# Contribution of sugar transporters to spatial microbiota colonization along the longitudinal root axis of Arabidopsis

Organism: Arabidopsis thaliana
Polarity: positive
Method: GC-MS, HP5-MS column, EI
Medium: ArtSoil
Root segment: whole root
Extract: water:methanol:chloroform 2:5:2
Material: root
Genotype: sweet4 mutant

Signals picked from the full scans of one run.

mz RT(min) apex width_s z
243.1 14.35 3.1e3 4 -
279.1 14.36 3.0e3 2 1
264.1 14.36 1.1e4 2 1
249.1 14.37 1.7e3 3 -
281.0 14.38 5.1e3 2 -
159.0 14.38 1.9e3 2 -
282.0 14.38 1.7e3 2 -
295.1 14.39 5.5e3 2 1
242.0 14.39 3.3e3 2 -
369.1 14.39 2.3e3 2 -
175.0 14.39 2.2e3 2 -
219.1 14.39 3.6e3 2 -
271.1 14.39 2.5e3 2 -
345.1 14.40 1.9e3 3 -
307.1 14.40 1.9e3 2 1
146.1 14.43 4.1e3 8 -
405.0 14.43 1.5e3 2 1
84.0 14.44 3.5e3 2 -
156.0 14.44 2.7e3 2 -
170.0 14.44 1.5e3 2 -
227.1 14.44 3.7e3 2 -
155.0 14.44 2.3e3 2 -
202.1 14.44 2.2e3 2 -
110.0 14.47 1.7e3 3 -
179.0 14.48 3.7e3 2 -
245.1 14.50 1.2e4 2 -
89.0 14.50 6.4e3 3 -
258.0 14.50 2.8e3 2 -
176.0 14.50 2.7e3 2 -
244.0 14.50 1.8e3 4 -
129.0 14.50 1.3e4 3 -
246.1 14.50 5.6e3 2 -
231.1 14.50 4.7e3 3 1
247.1 14.50 2.6e3 3 -
172.0 14.51 3.2e3 3 -
288.1 14.51 1.9e3 3 -
364.2 14.52 3.4e3 2 -
242.0 14.53 2.7e3 2 -
277.1 14.53 5.2e3 2 1
389.1 14.53 1.8e3 2 -
335.1 14.54 3.4e3 2 1
233.0 14.58 2.4e3 2 -
305.1 14.58 1.2e4 2 -
365.1 14.58 7.3e3 2 1
89.0 14.58 6.4e3 3 -
306.1 14.58 4.6e3 2 -
345.1 14.58 3.5e3 2 1
169.0 14.58 3.1e3 2 -
177.0 14.58 1.7e3 2 -
81.0 14.58 1.6e3 3 -
117.0 14.59 1.4e4 2 -
204.1 14.59 1.3e4 2 -
220.1 14.59 1.1e4 2 -
191.0 14.59 9.4e3 2 1
159.0 14.59 7.3e3 2 -
221.1 14.59 5.4e3 2 -
359.1 14.59 5.2e3 2 1
435.2 14.59 4.0e3 2 1
301.1 14.59 2.9e3 2 -
163.0 14.59 2.9e3 3 -
113.0 14.59 2.9e3 3 -
361.1 14.59 2.3e3 2 1
375.1 14.59 2.3e3 2 -
144.0 14.59 2.2e3 3 -
291.1 14.59 2.1e3 2 -
222.0 14.59 1.6e3 3 -
406.2 14.59 1.5e3 2 -
90.0 14.59 1.5e3 2 -
319.1 14.59 1.2e4 2 1
229.1 14.59 7.2e3 2 -
102.0 14.59 6.5e3 2 -
335.1 14.59 4.9e3 2 1
230.1 14.59 4.2e3 2 -
135.0 14.59 3.2e3 3 -
271.0 14.59 3.0e3 2 -
85.0 14.59 2.9e3 3 -
141.0 14.59 2.5e3 2 -
145.0 14.59 2.3e3 3 -
197.0 14.59 2.1e3 2 -
285.0 14.59 2.0e3 2 -
185.0 14.59 1.9e3 2 -
161.0 14.59 1.6e3 2 -
170.0 14.59 1.5e3 2 -
190.1 14.59 1.3e4 2 -
330.1 14.59 1.3e4 1 -
172.1 14.59 1.1e4 2 -
258.1 14.59 1.1e4 2 -
72.0 14.59 1.1e4 2 -
174.0 14.59 1.0e4 2 -
116.0 14.59 9.1e3 2 -
317.1 14.59 9.1e3 2 -
202.1 14.59 9.0e3 2 -
101.0 14.59 8.7e3 2 -
132.0 14.59 8.6e3 2 -
259.1 14.59 7.2e3 2 -
158.0 14.59 5.8e3 2 -
115.0 14.59 5.5e3 2 -
246.0 14.59 5.3e3 2 -
242.0 14.59 4.9e3 2 -
203.1 14.59 4.7e3 2 -
86.0 14.59 4.5e3 2 -
231.1 14.59 4.4e3 2 -
215.0 14.59 4.3e3 2 -
318.1 14.59 4.3e3 2 -
288.1 14.59 4.3e3 2 -
175.0 14.59 4.1e3 2 -
260.1 14.59 4.0e3 2 -
303.1 14.59 3.8e3 2 -
257.0 14.59 3.4e3 2 -
216.1 14.59 3.4e3 2 -
70.0 14.59 3.3e3 2 -
315.1 14.59 3.1e3 2 -
302.1 14.59 3.1e3 2 -
155.0 14.59 2.8e3 2 -
160.0 14.59 2.7e3 2 -
200.0 14.59 2.7e3 2 -
329.1 14.59 2.7e3 2 -
289.1 14.59 2.3e3 2 -
198.0 14.59 2.2e3 2 -
199.0 14.59 2.1e3 2 -
232.0 14.59 1.8e3 2 -
273.0 14.59 1.8e3 2 -
304.1 14.59 1.7e3 2 -
176.0 14.59 1.6e3 2 -
241.0 14.59 1.6e3 2 -
356.1 14.60 1.3e4 2 -
99.0 14.60 8.1e3 2 -
186.0 14.60 4.4e3 2 -
84.0 14.60 3.8e3 3 -
228.0 14.60 1.8e3 2 -
214.0 14.60 1.8e3 2 -
213.0 14.60 1.7e3 2 -
314.1 14.60 2.5e3 2 -
114.0 14.60 2.3e3 2 -
364.1 14.61 2.5e3 2 -
143.0 14.61 8.8e3 4 -
264.1 14.61 2.8e3 3 -
428.2 14.64 1.1e4 2 1
403.2 14.64 3.4e3 2 -
503.3 14.64 3.2e3 2 1
404.2 14.64 1.8e3 2 -
160.0 14.65 2.4e3 2 -
236.0 14.67 3.1e3 2 1
193.0 14.68 2.8e3 3 -
379.1 14.69 1.7e3 2 1
71.0 14.70 2.6e3 7 -
295.1 14.70 1.0e4 2 1
146.1 14.70 6.1e3 4 -
377.1 14.70 4.5e3 2 1
169.0 14.70 4.5e3 2 -
178.0 14.70 3.1e3 2 -
271.1 14.70 2.3e3 2 -
185.0 14.70 1.8e3 2 -
290.1 14.70 3.2e3 2 -
345.1 14.70 2.1e3 3 -
287.1 14.70 2.0e3 2 -
188.1 14.72 5.5e3 3 -
358.1 14.74 4.3e3 2 -
113.0 14.74 3.7e3 2 -
86.0 14.74 3.4e3 2 -
61.0 14.74 3.1e3 2 -
187.0 14.74 2.9e3 2 -
257.0 14.74 2.2e3 2 -
154.0 14.74 2.0e3 2 -
176.0 14.74 2.0e3 2 -
234.1 14.75 1.3e4 2 1
292.1 14.75 1.3e4 2 -
244.1 14.75 1.1e4 2 -
300.1 14.75 1.1e4 2 1
374.2 14.75 1.0e4 2 1
246.1 14.75 1.0e4 2 -
102.0 14.75 8.9e3 2 -
114.0 14.75 8.9e3 2 -
269.1 14.75 8.8e3 2 -
243.1 14.75 7.4e3 2 -
145.0 14.75 7.4e3 2 -
142.0 14.75 6.7e3 2 -
132.0 14.75 6.6e3 2 -
215.1 14.75 6.2e3 2 -
344.1 14.75 6.1e3 2 -
245.1 14.75 5.6e3 2 -
333.1 14.75 4.7e3 2 -
279.1 14.75 4.7e3 2 1
87.0 14.75 3.7e3 2 -
209.0 14.75 3.7e3 2 -
88.1 14.75 3.5e3 2 -
228.1 14.75 3.4e3 2 -
84.0 14.75 3.3e3 3 -
170.0 14.75 2.8e3 2 -
214.0 14.75 2.8e3 2 -
200.0 14.75 2.7e3 2 -
223.0 14.75 2.7e3 2 -
151.0 14.75 2.7e3 2 -
97.0 14.75 2.6e3 6 -
303.1 14.75 2.6e3 2 -
141.0 14.75 2.4e3 2 -
155.0 14.75 2.4e3 3 -
261.1 14.75 2.3e3 2 -
248.1 14.75 2.3e3 2 -
432.1 14.75 2.2e3 2 -
